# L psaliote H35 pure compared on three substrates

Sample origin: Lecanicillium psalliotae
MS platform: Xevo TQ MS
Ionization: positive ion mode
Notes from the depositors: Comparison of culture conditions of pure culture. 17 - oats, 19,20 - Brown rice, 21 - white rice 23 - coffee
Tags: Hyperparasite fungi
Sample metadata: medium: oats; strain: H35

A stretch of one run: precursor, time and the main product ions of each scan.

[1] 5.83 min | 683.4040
{"peakList": [[683.4034, 0.377], [681.3864, 0.051], [553.2512, 0.049], [551.2524, 0.202], [550.2609, 0.170], [549.2603, 0.586], [507.3853, 0.049], [493.2901, 0.073], [475.2138, 0.057], [459.2177, 0.058], [387.2083, 0.045], [373.2111, 0.042], [373.1838, 0.206], [371.1827, 0.046], [371.1657, 0.097], [370.1534, 0.040], [369.1559, 0.047], [346.1426, 0.049], [314.2731, 0.115], [314.1767, 0.055], [313.2745, 1.000], [311.0256, 0.095], [279.0020, 0.039], [239.2374, 0.084], [214.9901, 0.039], [184.0736, 0.059], [176.9638, 0.051], [95.0851, 0.053]]}

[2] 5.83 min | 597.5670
{"peakList": [[582.4149, 0.255], [581.4330, 0.166], [581.4097, 0.619], [580.5357, 0.295], [579.5210, 0.626], [578.5225, 1.000], [553.3135, 0.124], [456.4463, 0.246], [382.3623, 0.159], [341.3264, 0.125], [340.3227, 0.563], [272.2713, 0.135], [201.1652, 0.119], [200.1662, 0.745], [199.1527, 0.151], [198.1488, 0.892], [186.1547, 0.116], [184.1728, 0.129], [141.0926, 0.155]]}

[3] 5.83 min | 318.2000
{"peakList": [[318.1975, 0.315], [303.2483, 0.453], [302.2484, 1.000], [302.2284, 0.239], [292.2286, 0.121], [281.1024, 0.060], [280.1140, 0.080], [279.1546, 0.062], [279.1017, 0.546], [278.1111, 0.256], [278.0925, 0.309], [277.2110, 0.070], [277.1628, 0.083], [277.0840, 0.202], [276.1595, 0.112], [276.0783, 0.251], [275.1016, 0.114], [274.0647, 0.104], [260.0800, 0.072], [250.1693, 0.089], [238.0662, 0.072], [237.0555, 0.320], [236.1758, 0.081], [236.1600, 0.168], [234.9373, 0.060], [208.1709, 0.076], [199.0231, 0.075], [109.1084, 0.090]]}

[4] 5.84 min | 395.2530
{"peakList": [[365.1541, 0.049], [364.2086, 0.120], [363.2149, 0.566], [358.2077, 0.140], [357.2020, 1.000], [356.1630, 0.114], [355.1559, 0.169], [354.1650, 0.175], [353.1611, 0.478], [333.2461, 0.075], [333.2303, 0.108], [317.1774, 0.120], [281.1060, 0.092], [253.0732, 0.049], [241.0490, 0.044], [239.0604, 0.086], [225.0519, 0.097], [213.0445, 0.088], [187.0063, 0.150], [185.0302, 0.044], [185.0088, 0.110], [179.0278, 0.066], [172.9908, 0.089], [170.9945, 0.210], [158.9792, 0.049], [156.9765, 0.090], [138.9850, 0.043], [119.0838, 0.057]]}

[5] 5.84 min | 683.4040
{"peakList": [[683.4033, 1.000], [681.4282, 0.144], [668.4769, 0.152], [667.4814, 0.163], [666.6019, 0.250], [664.5018, 0.201], [587.3790, 0.158], [567.1957, 0.139], [552.1005, 0.152], [538.4994, 0.172], [494.2784, 0.163], [473.0873, 0.313], [472.3085, 0.196], [373.1902, 0.667], [373.1666, 0.626], [372.1701, 0.152], [371.1684, 0.444], [368.2788, 0.142], [366.1458, 0.193], [360.6918, 0.150], [346.1440, 0.191], [314.2831, 0.152], [313.2871, 0.322], [313.2698, 0.208], [294.0216, 0.172], [262.3008, 0.398], [257.0471, 0.172], [184.0744, 0.199]]}

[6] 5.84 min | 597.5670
{"peakList": [[582.4291, 0.102], [582.3985, 0.111], [581.5551, 0.126], [581.4114, 0.464], [580.5452, 0.186], [580.5128, 0.190], [579.5294, 0.585], [578.5280, 1.000], [464.4181, 0.127], [457.4505, 0.144], [456.4493, 0.296], [439.4282, 0.156], [382.3629, 0.112], [340.3220, 0.358], [320.2310, 0.107], [319.2257, 0.326], [272.2685, 0.228], [201.1719, 0.110], [200.1638, 0.396], [199.1533, 0.226], [198.1493, 0.710], [186.1712, 0.163], [184.1705, 0.285], [180.1378, 0.157]]}

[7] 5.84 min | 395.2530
{"peakList": [[365.2209, 0.051], [364.2326, 0.050], [364.2158, 0.236], [363.2137, 1.000], [358.2034, 0.053], [357.2029, 0.503], [355.1616, 0.071], [354.1652, 0.105], [353.1802, 0.055], [353.1596, 0.216], [333.2372, 0.076], [317.1777, 0.034], [283.0946, 0.043], [241.0748, 0.038], [225.0495, 0.065], [209.1126, 0.042], [199.0283, 0.051], [185.0101, 0.032], [170.9969, 0.071], [156.9761, 0.038], [133.0688, 0.037], [97.1022, 0.035]]}

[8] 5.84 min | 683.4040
{"peakList": [[683.3990, 1.000], [681.4692, 0.306], [681.3901, 0.340], [668.4334, 0.286], [666.2823, 0.266], [659.1504, 0.439], [624.4094, 0.246], [605.4858, 0.286], [605.3796, 0.293], [582.5259, 0.260], [542.2902, 0.280], [500.3206, 0.260], [458.2759, 0.260], [399.2408, 0.253], [388.1916, 0.353], [382.3760, 0.326], [375.1373, 0.666], [373.1840, 0.552], [371.2238, 0.233], [371.1696, 0.712], [341.0045, 0.446], [278.1022, 0.353], [227.1913, 0.986], [227.1315, 0.453], [221.2561, 0.326], [221.0827, 0.313], [163.9534, 0.286]]}

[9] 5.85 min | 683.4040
{"peakList": [[681.3771, 0.270], [668.5283, 0.236], [665.3568, 0.389], [659.1540, 0.423], [632.3936, 0.215], [624.3660, 0.331], [612.2972, 0.331], [606.3450, 0.304], [568.4623, 0.383], [563.3132, 0.226], [421.2174, 0.236], [407.2845, 0.226], [403.2047, 0.231], [399.2356, 0.247], [384.1567, 0.231], [377.2513, 0.362], [373.1912, 1.000], [371.1727, 0.341], [369.1551, 0.231], [368.1518, 0.231], [330.2076, 0.278], [313.0309, 0.257], [221.0962, 0.328], [188.9814, 0.262], [184.0752, 0.247]]}

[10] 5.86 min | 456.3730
{"peakList": [[308.2662, 0.204], [307.2634, 1.000], [109.1013, 0.037], [95.0859, 0.040], [81.0698, 0.031]]}

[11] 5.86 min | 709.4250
{"peakList": [[579.2563, 0.053], [578.2700, 0.170], [577.2683, 0.427], [576.2907, 0.100], [576.2694, 0.182], [575.2693, 1.000], [416.2229, 0.077], [415.2197, 0.144], [414.2262, 0.187], [413.2255, 0.118], [413.2101, 0.204], [370.1653, 0.051], [340.2906, 0.122], [339.2877, 0.490], [313.0251, 0.073], [311.0262, 0.067], [309.0081, 0.106], [293.0107, 0.061], [280.9956, 0.069], [278.9998, 0.065], [266.2499, 0.061], [265.2529, 0.306], [259.0478, 0.071], [247.2419, 0.158], [218.9824, 0.065], [200.9697, 0.074], [149.1343, 0.066], [135.1167, 0.054]]}

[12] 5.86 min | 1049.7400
{"peakList": [[739.3182, 0.264], [738.3282, 0.169], [737.3241, 0.385], [709.3593, 0.063], [629.8264, 0.046], [629.3299, 0.090], [628.8364, 0.042], [628.3284, 0.052], [578.2606, 0.131], [577.2668, 0.283], [576.2871, 0.141], [576.2654, 0.166], [575.2698, 1.000], [555.7097, 0.095], [416.2265, 0.043], [414.2258, 0.105], [413.2153, 0.297], [370.1642, 0.103], [369.1678, 0.190], [357.3019, 0.101], [340.2941, 0.102], [339.2885, 0.632], [313.0242, 0.055], [311.0250, 0.108], [265.2528, 0.222], [265.2400, 0.077], [247.2427, 0.158], [135.1161, 0.046]]}
